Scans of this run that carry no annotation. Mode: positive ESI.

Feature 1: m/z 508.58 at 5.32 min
158.96 : 2
166.63 : 3
216.90 : 2
218.91 : 2
226.95 : 2
247.92 : 3
252.87 : 2
254.29 : 3
256.30 : 2
270.32 : 2
282.97 : 2
285.34 : 2
293.88 : 2
306.89 : 6
319.14 : 2
351.20 : 2
363.31 : 2
371.17 : 2
388.85 : 2
420.85 : 2
427.91 : 2
429.48 : 2
440.95 : 2
451.79 : 2
464.52 : 3
473.83 : 3
475.31 : 2
495.30 : 2
502.97 : 2
503.73 : 2
505.32 : 3
506.52 : 3
506.57 : 4
508.25 : 2
508.58 : 100
508.72 : 2

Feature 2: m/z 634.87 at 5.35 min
77.48 : 7
158.97 : 40
216.92 : 8
223.07 : 7
226.95 : 100
229.96 : 7
282.32 : 8
294.93 : 8
298.91 : 7
318.05 : 7
335.12 : 7
353.79 : 9
362.93 : 45
363.93 : 12
422.90 : 7
430.91 : 63
431.01 : 11
431.91 : 5
494.56 : 5
498.90 : 16
502.99 : 9
507.39 : 8
554.85 : 8
566.89 : 12
569.39 : 10
617.44 : 10
620.70 : 7
632.44 : 9
632.72 : 7
634.72 : 11

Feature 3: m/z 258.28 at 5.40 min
143.77 : 6
163.15 : 5
178.99 : 13
179.98 : 6
188.98 : 5
190.98 : 5
219.06 : 5
231.09 : 6
240.26 : 7
241.22 : 5
249.29 : 7
256.07 : 6
256.27 : 8
256.30 : 6
256.33 : 6
258.28 : 100
258.59 : 4

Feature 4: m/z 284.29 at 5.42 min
51.05 : 1
61.48 : 1
82.35 : 2
95.09 : 2
120.45 : 1
172.17 : 1
176.79 : 2
186.18 : 1
209.11 : 2
210.22 : 1
216.92 : 2
217.12 : 1
218.91 : 2
238.25 : 2
242.24 : 1
244.26 : 1
251.13 : 1
259.79 : 1
266.29 : 2
266.74 : 1
268.29 : 4
269.35 : 1
284.29 : 100

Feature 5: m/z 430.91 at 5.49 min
158.96 : 40
182.91 : 7
184.89 : 18
201.55 : 7
218.10 : 6
226.95 : 100
227.96 : 14
250.88 : 9
252.88 : 16
303.82 : 6
311.28 : 6
316.86 : 7
318.86 : 5
320.86 : 5
362.92 : 8
388.87 : 5
391.18 : 5
416.23 : 8
428.99 : 6
431.29 : 8

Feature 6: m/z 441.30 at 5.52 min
158.87 : 5
158.96 : 5
226.95 : 6
305.04 : 3
306.89 : 4
329.23 : 4
357.15 : 3
371.16 : 15
372.14 : 5
381.40 : 5
399.25 : 3
408.28 : 3
412.18 : 6
438.23 : 4
438.27 : 5
438.50 : 3
439.26 : 4
439.30 : 3
439.49 : 3
439.50 : 3
441.13 : 4
441.30 : 100
441.41 : 3
441.45 : 5
441.50 : 4

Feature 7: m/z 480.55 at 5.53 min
141.64 : 4
185.74 : 4
218.06 : 5
226.94 : 3
242.28 : 3
256.30 : 4
270.30 : 4
284.34 : 6
315.16 : 4
320.86 : 4
382.81 : 4
413.27 : 3
441.29 : 11
442.31 : 4
444.41 : 5
458.23 : 4
465.52 : 4
478.23 : 5
480.22 : 6
480.33 : 3
480.55 : 100

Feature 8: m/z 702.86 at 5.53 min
153.05 : 7
158.96 : 31
169.69 : 7
193.05 : 6
226.95 : 80
227.96 : 6
228.95 : 12
236.89 : 6
254.88 : 5
294.94 : 12
309.11 : 7
313.96 : 6
350.20 : 5
362.93 : 36
366.90 : 6
388.88 : 6
421.27 : 7
430.91 : 100
431.91 : 16
431.97 : 8
465.22 : 6
494.57 : 5
498.90 : 27
499.92 : 7
516.40 : 6
552.28 : 6
566.89 : 16
567.88 : 5
612.78 : 6
634.88 : 6
669.98 : 5
672.93 : 5
702.86 : 5

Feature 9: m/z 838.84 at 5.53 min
90.98 : 6
158.96 : 15
159.98 : 7
174.93 : 7
186.18 : 8
226.95 : 100
227.96 : 9
235.01 : 7
291.15 : 6
294.94 : 10
300.02 : 7
362.92 : 20
365.91 : 7
412.91 : 6
430.85 : 7
430.91 : 21
431.48 : 6
431.92 : 7
466.51 : 6
466.54 : 8
566.89 : 28
566.96 : 7
583.90 : 8
584.37 : 7
634.87 : 25
635.86 : 7
636.82 : 6
702.86 : 27
750.70 : 8
769.45 : 6
770.84 : 8
794.69 : 7
796.84 : 7
807.73 : 7
812.71 : 9
838.83 : 6

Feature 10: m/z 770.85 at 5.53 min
158.96 : 21
226.95 : 100
227.95 : 8
231.05 : 8
243.95 : 7
294.94 : 10
329.25 : 7
334.18 : 8
336.93 : 9
343.80 : 7
357.11 : 8
362.93 : 29
388.88 : 8
430.91 : 37
445.86 : 7
454.75 : 9
455.29 : 8
456.84 : 10
472.90 : 7
483.81 : 8
493.43 : 7
495.57 : 8
497.00 : 7
498.90 : 39
500.05 : 9
542.88 : 11
565.14 : 8
566.90 : 14
608.30 : 9
634.88 : 11
671.65 : 9
702.85 : 17
703.91 : 10
767.60 : 8
770.48 : 13
770.84 : 11

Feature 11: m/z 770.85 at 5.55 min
111.05 : 11
133.09 : 10
158.96 : 21
159.98 : 10
200.96 : 9
226.95 : 100
227.95 : 23
264.90 : 8
280.90 : 8
292.91 : 8
294.94 : 13
297.24 : 11
301.21 : 9
331.21 : 8
356.99 : 9
362.93 : 46
364.93 : 8
388.88 : 9
396.90 : 9
426.92 : 20
430.92 : 37
494.57 : 9
498.90 : 32
499.91 : 9
538.00 : 9
566.90 : 26
567.00 : 9
567.89 : 13
634.87 : 28
647.60 : 9
655.77 : 9
656.32 : 10
702.86 : 19
766.69 : 8
767.81 : 8
770.84 : 8

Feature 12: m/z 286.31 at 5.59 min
107.09 : 2
134.04 : 2
175.01 : 2
179.10 : 2
185.07 : 2
190.62 : 2
197.22 : 2
207.13 : 2
210.89 : 2
221.12 : 2
224.58 : 1
230.25 : 2
238.25 : 2
251.92 : 2
255.19 : 2
266.28 : 2
267.29 : 2
268.30 : 2
270.28 : 2
279.91 : 2
283.27 : 2
284.16 : 2
284.29 : 73
286.31 : 100
286.42 : 2

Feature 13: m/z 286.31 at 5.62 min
70.43 : 5
88.97 : 5
100.96 : 5
116.64 : 5
173.06 : 4
210.88 : 4
230.25 : 4
244.18 : 6
247.50 : 5
275.65 : 4
284.16 : 4
284.29 : 61
286.31 : 100

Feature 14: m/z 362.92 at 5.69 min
96.42 : 3
135.05 : 4
158.96 : 82
159.97 : 10
162.01 : 5
192.94 : 6
226.80 : 4
226.95 : 100
227.95 : 5
228.04 : 4
228.95 : 8
258.89 : 4
263.16 : 4
268.30 : 4
286.31 : 6
287.31 : 5
292.29 : 4
319.00 : 3
319.93 : 4
323.26 : 5
359.68 : 4
360.23 : 3
360.27 : 4
360.37 : 9
361.15 : 3
361.20 : 3
361.24 : 2
361.30 : 5
361.37 : 4
362.69 : 5
363.13 : 4
363.18 : 6
363.24 : 9
363.30 : 4

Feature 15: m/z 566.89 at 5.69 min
158.96 : 46
160.98 : 6
198.95 : 5
226.95 : 100
227.95 : 10
229.96 : 6
254.90 : 9
281.30 : 6
282.27 : 6
283.33 : 9
290.90 : 6
294.94 : 14
356.87 : 5
362.93 : 45
363.92 : 16
430.91 : 36
431.92 : 7
434.89 : 7
456.85 : 7
496.87 : 7
498.90 : 7
499.93 : 6
510.57 : 5
532.37 : 7
551.51 : 7
563.51 : 5
564.35 : 4
564.60 : 6
566.49 : 6
566.59 : 5
566.63 : 14

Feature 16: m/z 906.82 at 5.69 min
158.96 : 20
159.96 : 8
226.95 : 100
227.95 : 8
355.04 : 9
362.92 : 22
406.90 : 9
426.94 : 8
431.94 : 12
459.21 : 9
467.51 : 8
469.37 : 8
493.27 : 12
498.90 : 19
498.96 : 8
507.13 : 8
515.23 : 9
559.24 : 8
566.89 : 22
567.29 : 8
575.27 : 10
594.27 : 8
607.43 : 9
624.78 : 10
634.88 : 12
702.86 : 14
703.86 : 8
752.74 : 9
767.94 : 11
769.47 : 10
770.85 : 29
777.77 : 8
822.29 : 10
850.77 : 9
903.56 : 13
906.67 : 10

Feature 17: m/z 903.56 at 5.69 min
158.97 : 10
226.95 : 100
227.96 : 10
252.88 : 9
277.22 : 8
294.94 : 14
362.93 : 55
380.98 : 10
426.90 : 8
430.91 : 23
437.19 : 8
483.97 : 14
487.86 : 8
516.25 : 9
520.25 : 12
532.23 : 8
540.25 : 8
549.26 : 8
566.90 : 13
575.32 : 15
585.76 : 8
607.25 : 11
625.27 : 19
631.24 : 8
634.87 : 29
635.89 : 8
702.86 : 45
703.86 : 11
735.56 : 8
741.42 : 8
770.84 : 28
831.64 : 8
832.94 : 9
838.81 : 8
899.73 : 8
899.83 : 8

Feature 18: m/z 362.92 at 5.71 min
90.98 : 9
91.98 : 5
100.27 : 4
158.96 : 100
159.97 : 5
216.92 : 6
226.95 : 95
227.95 : 5
228.95 : 5
251.13 : 4
260.83 : 6
286.32 : 5
294.09 : 5
295.19 : 5
319.19 : 4
323.93 : 5
360.23 : 8
360.36 : 4
361.14 : 5
361.24 : 5
361.32 : 5
361.37 : 9
362.70 : 6
363.07 : 4
363.12 : 4
363.18 : 5
363.21 : 8
363.31 : 5

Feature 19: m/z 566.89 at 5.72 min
158.96 : 36
159.97 : 8
162.94 : 11
204.31 : 8
226.95 : 100
294.94 : 20
295.95 : 8
301.18 : 7
320.85 : 8
362.93 : 87
363.93 : 19
364.94 : 12
371.17 : 6
386.38 : 7
416.89 : 11
430.91 : 33
431.91 : 10
436.47 : 9
492.56 : 8
498.90 : 22
520.59 : 7
530.53 : 7
532.85 : 7
563.36 : 8
563.43 : 7
564.34 : 7
564.61 : 10
564.86 : 8
565.12 : 10
566.57 : 12

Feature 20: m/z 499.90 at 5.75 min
57.49 : 6
90.98 : 6
90.99 : 6
133.10 : 8
142.94 : 6
147.34 : 10
158.96 : 17
175.95 : 7
184.89 : 14
203.09 : 6
205.36 : 6
226.95 : 100
227.96 : 13
228.95 : 4
252.88 : 6
274.26 : 6
286.32 : 9
294.95 : 8
297.19 : 5
301.16 : 6
362.93 : 20
363.92 : 6
373.22 : 7
388.84 : 5
421.39 : 6
430.91 : 5
456.83 : 5
468.30 : 8
496.57 : 30
496.85 : 6
497.32 : 8
497.58 : 24

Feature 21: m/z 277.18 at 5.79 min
153.05 : 11
158.10 : 8
191.02 : 9
193.96 : 11
201.10 : 7
201.17 : 8
214.02 : 7
221.12 : 7
236.06 : 9
248.08 : 10
251.09 : 6
254.06 : 14
256.06 : 8
275.13 : 6
275.16 : 9
275.20 : 6
277.07 : 7
277.14 : 31
277.18 : 100

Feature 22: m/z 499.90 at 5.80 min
122.10 : 7
158.96 : 22
185.89 : 7
226.91 : 5
226.95 : 100
226.99 : 7
227.95 : 5
249.14 : 5
252.87 : 4
253.14 : 5
271.31 : 5
282.96 : 6
294.94 : 6
299.12 : 5
301.20 : 5
302.09 : 6
320.86 : 5
362.93 : 23
362.99 : 9
364.94 : 7
385.04 : 6
388.85 : 5
405.03 : 7
430.91 : 5
437.13 : 5
456.84 : 7
460.79 : 5
496.57 : 20
496.82 : 6
497.26 : 5
497.30 : 5
497.51 : 5
497.58 : 23
497.83 : 6
497.95 : 5
499.53 : 6

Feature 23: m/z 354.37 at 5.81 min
158.96 : 5
166.16 : 5
195.07 : 5
195.09 : 5
209.36 : 5
210.21 : 5
216.92 : 6
216.99 : 5
226.95 : 4
227.96 : 5
229.19 : 5
254.83 : 7
266.28 : 5
268.29 : 6
272.87 : 5
277.18 : 5
278.14 : 5
279.19 : 5
284.29 : 26
285.30 : 19
286.30 : 4
312.33 : 7
314.19 : 6
332.13 : 6
352.36 : 6
354.15 : 5
354.27 : 4
354.33 : 6
354.37 : 100

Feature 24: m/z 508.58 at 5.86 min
123.41 : 3
135.00 : 4
158.96 : 3
184.89 : 3
226.95 : 7
256.26 : 3
256.31 : 3
264.87 : 3
270.31 : 3
283.17 : 3
306.90 : 7
308.89 : 2
347.78 : 2
358.15 : 3
371.16 : 2
374.87 : 3
397.21 : 2
438.15 : 4
438.92 : 3
439.14 : 4
441.30 : 4
442.34 : 3
442.87 : 3
445.79 : 3
456.84 : 4
459.92 : 2
477.90 : 3
487.80 : 2
491.49 : 3
505.05 : 3
506.30 : 4
506.55 : 2
508.29 : 3
508.41 : 4
508.58 : 100
508.78 : 2

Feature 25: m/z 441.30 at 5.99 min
140.14 : 6
158.97 : 7
207.10 : 6
220.94 : 7
242.28 : 6
301.17 : 6
315.16 : 7
329.24 : 5
359.55 : 6
371.16 : 7
437.93 : 7
438.50 : 72
439.50 : 59
441.30 : 100
441.40 : 7
441.51 : 10

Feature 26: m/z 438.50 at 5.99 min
169.09 : 4
172.11 : 4
183.09 : 5
214.25 : 3
253.87 : 4
260.16 : 4
277.87 : 4
301.17 : 8
302.18 : 3
315.26 : 6
368.12 : 4
370.40 : 4
371.16 : 7
372.16 : 4
391.15 : 4
397.20 : 4
408.48 : 4
438.18 : 4
438.50 : 100
438.77 : 3

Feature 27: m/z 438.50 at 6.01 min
194.14 : 4
228.91 : 5
242.28 : 5
255.71 : 5
270.31 : 4
301.18 : 3
318.15 : 4
326.88 : 5
341.53 : 4
367.96 : 4
371.17 : 3
373.18 : 4
438.50 : 100
438.79 : 4

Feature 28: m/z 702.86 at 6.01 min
154.89 : 8
157.10 : 6
158.96 : 44
158.98 : 8
159.96 : 7
226.95 : 100
227.96 : 6
281.80 : 8
292.30 : 7
294.94 : 6
297.99 : 7
308.15 : 6
338.34 : 7
348.08 : 8
362.92 : 35
363.93 : 6
388.85 : 6
430.91 : 77
431.92 : 10
488.86 : 7
494.57 : 17
498.90 : 38
520.58 : 6
534.84 : 6
566.76 : 6
566.88 : 27
567.92 : 7
571.39 : 6
616.97 : 6
634.88 : 8
658.76 : 6
672.93 : 8
698.71 : 7
699.41 : 8
699.64 : 6
702.79 : 6

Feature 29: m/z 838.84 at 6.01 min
158.96 : 40
179.13 : 7
200.94 : 10
204.17 : 9
204.96 : 10
218.92 : 7
226.95 : 100
227.95 : 20
252.88 : 8
294.94 : 14
308.89 : 10
355.22 : 8
356.19 : 8
362.85 : 11
362.93 : 16
425.49 : 8
430.91 : 26
482.90 : 7
496.58 : 8
498.90 : 18
506.82 : 8
513.44 : 9
516.59 : 8
566.89 : 67
567.91 : 17
568.91 : 8
600.62 : 8
634.88 : 24
635.86 : 8
676.84 : 7
702.86 : 43
703.87 : 9
724.27 : 7
770.28 : 9
770.84 : 29
838.55 : 10

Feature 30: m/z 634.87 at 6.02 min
97.76 : 6
158.96 : 39
159.97 : 8
226.95 : 100
227.95 : 18
228.95 : 6
244.93 : 6
249.21 : 6
264.25 : 5
294.94 : 27
298.91 : 6
361.41 : 6
362.93 : 61
430.91 : 44
431.92 : 11
483.52 : 5
498.91 : 21
499.89 : 7
500.92 : 7
521.39 : 6
558.60 : 6
566.88 : 7
569.38 : 5
569.44 : 6
570.38 : 5
571.41 : 6
598.39 : 8
632.44 : 10
632.58 : 7
632.99 : 7
633.15 : 6
634.49 : 7
634.54 : 9
634.63 : 4
634.72 : 7
634.84 : 9

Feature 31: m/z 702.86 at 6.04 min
90.98 : 7
92.98 : 6
158.96 : 28
159.97 : 9
177.43 : 9
215.89 : 5
217.12 : 7
226.95 : 72
227.95 : 6
230.93 : 6
284.33 : 7
294.93 : 12
295.86 : 6
299.20 : 6
301.17 : 6
346.24 : 6
362.93 : 34
363.93 : 5
391.25 : 7
407.91 : 6
428.89 : 7
430.91 : 100
430.97 : 7
432.92 : 8
494.57 : 7
498.73 : 6
498.90 : 21
499.24 : 6
499.90 : 6
500.90 : 5
518.71 : 8
566.89 : 14
611.73 : 6
692.84 : 5
700.53 : 6
702.54 : 5

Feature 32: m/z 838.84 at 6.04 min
149.05 : 5
158.96 : 22
226.95 : 100
227.95 : 14
230.93 : 5
291.15 : 5
291.40 : 6
292.96 : 5
303.08 : 5
362.92 : 10
363.92 : 6
367.95 : 6
393.35 : 5
423.86 : 5
430.91 : 19
431.92 : 6
432.92 : 6
467.80 : 5
497.86 : 5
498.91 : 14
566.89 : 45
567.82 : 5
567.89 : 12
634.88 : 16
635.88 : 10
682.73 : 5
702.86 : 27
703.88 : 6
704.86 : 8
705.63 : 6
716.30 : 6
767.60 : 6
770.85 : 6
772.84 : 5
814.76 : 7
838.63 : 5

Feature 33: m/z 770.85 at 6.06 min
48.32 : 8
75.05 : 10
78.90 : 7
90.98 : 7
158.96 : 29
226.95 : 100
242.93 : 9
294.94 : 13
301.21 : 7
349.14 : 6
362.93 : 25
419.33 : 7
430.91 : 36
432.92 : 6
494.56 : 7
497.03 : 7
498.90 : 34
499.90 : 6
500.92 : 7
508.59 : 7
522.59 : 7
554.34 : 9
564.91 : 6
566.89 : 17
567.94 : 6
568.88 : 7
634.87 : 19
635.88 : 11
702.86 : 16
702.95 : 6
704.86 : 9
766.49 : 6
766.79 : 7
767.60 : 6
770.46 : 9
770.84 : 10

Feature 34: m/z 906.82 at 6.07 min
146.11 : 10
158.96 : 25
226.95 : 100
268.96 : 8
289.90 : 8
294.94 : 10
305.21 : 8
362.93 : 27
428.90 : 8
430.91 : 28
454.76 : 8
492.26 : 12
494.56 : 12
498.90 : 29
517.26 : 8
520.24 : 13
521.23 : 8
523.65 : 8
566.88 : 17
577.26 : 9
594.28 : 7
606.28 : 16
607.29 : 8
625.26 : 9
634.88 : 22
702.86 : 8
703.09 : 9
770.85 : 23
771.88 : 8
772.85 : 14
786.78 : 7
838.85 : 9
839.80 : 7
903.56 : 20
904.56 : 15
905.23 : 7

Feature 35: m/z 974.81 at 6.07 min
95.08 : 9
139.47 : 8
158.96 : 10
226.95 : 100
227.95 : 9
242.92 : 10
294.94 : 21
302.22 : 10
335.96 : 9
362.93 : 55
367.07 : 8
387.94 : 8
418.88 : 8
430.92 : 21
438.50 : 12
440.53 : 9
474.47 : 9
494.57 : 13
566.89 : 22
571.45 : 9
624.97 : 8
638.86 : 8
650.74 : 8
672.77 : 8
686.41 : 9
695.36 : 12
702.87 : 44
735.67 : 9
770.85 : 17
838.83 : 34
842.22 : 9
892.79 : 9
906.87 : 9
907.78 : 8
952.27 : 12
954.26 : 8

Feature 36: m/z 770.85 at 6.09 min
90.97 : 7
158.88 : 6
158.96 : 27
216.90 : 6
226.95 : 100
226.99 : 6
227.95 : 13
228.95 : 14
294.94 : 5
299.27 : 6
356.22 : 7
362.93 : 31
364.94 : 6
366.25 : 7
376.13 : 7
413.71 : 7
430.84 : 6
430.91 : 32
457.27 : 7
469.81 : 7
494.56 : 6
498.90 : 53
524.82 : 6
566.89 : 56
567.89 : 5
568.89 : 14
582.99 : 7
626.85 : 7
634.88 : 26
648.16 : 6
702.86 : 10
766.52 : 6
767.45 : 5
767.78 : 7
770.48 : 5
770.86 : 6

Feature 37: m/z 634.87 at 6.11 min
48.87 : 6
158.96 : 38
226.88 : 7
226.95 : 100
275.16 : 6
280.30 : 7
280.62 : 6
283.26 : 6
294.94 : 6
297.02 : 6
346.26 : 7
362.93 : 58
363.94 : 12
364.93 : 8
419.33 : 6
428.89 : 8
430.91 : 57
431.91 : 9
432.92 : 11
494.57 : 10
494.61 : 6
498.90 : 13
566.89 : 6
569.39 : 6
631.44 : 4
632.45 : 6
633.15 : 8

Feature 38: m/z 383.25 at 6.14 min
147.02 : 7
165.03 : 4
177.05 : 4
177.35 : 5
179.03 : 5
181.04 : 5
187.05 : 4
203.09 : 4
206.06 : 5
217.09 : 5
218.10 : 5
228.08 : 5
229.08 : 6
230.10 : 6
231.12 : 4
232.10 : 4
242.09 : 6
245.13 : 7
259.15 : 7
261.14 : 6
272.14 : 4
273.10 : 6
273.17 : 5
275.17 : 5
283.88 : 5
296.32 : 5
314.04 : 4
315.21 : 11
316.21 : 5
317.21 : 7
342.22 : 100
343.23 : 13
344.22 : 33
358.45 : 7
383.28 : 9
383.31 : 8

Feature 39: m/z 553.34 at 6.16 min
90.98 : 5
104.10 : 5
158.96 : 7
226.95 : 5
227.96 : 4
236.05 : 5
282.31 : 5
307.10 : 5
308.34 : 5
431.91 : 5
441.22 : 23
442.21 : 9
472.89 : 4
473.90 : 5
485.25 : 5
487.31 : 4
497.28 : 100
498.29 : 32
499.28 : 10
502.23 : 4
512.48 : 5
515.33 : 4
527.99 : 5
533.76 : 4
534.56 : 7
538.28 : 5
550.55 : 5
550.60 : 4
551.35 : 4
551.51 : 6
551.61 : 8
553.29 : 5
553.38 : 4
553.56 : 3
553.61 : 5
553.67 : 3

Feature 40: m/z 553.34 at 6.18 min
158.97 : 3
200.95 : 5
216.93 : 3
226.95 : 12
280.89 : 4
284.98 : 3
296.34 : 3
303.99 : 4
344.26 : 3
351.86 : 3
352.90 : 3
367.37 : 3
420.88 : 4
441.22 : 4
441.28 : 4
441.31 : 3
442.23 : 4
465.51 : 3
497.28 : 100
498.28 : 22
499.29 : 7
500.29 : 3
519.84 : 3
521.33 : 3
529.31 : 4
547.46 : 3
550.56 : 3
550.63 : 11
551.49 : 4
551.60 : 5
551.64 : 4
553.34 : 2

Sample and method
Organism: Cyanobacteria
Mass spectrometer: maXis
Preparation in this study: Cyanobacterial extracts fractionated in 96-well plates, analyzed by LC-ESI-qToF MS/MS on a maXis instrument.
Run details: method: LC-ESI-qToF MS/MS, maXis
Title: Cyanobacteria
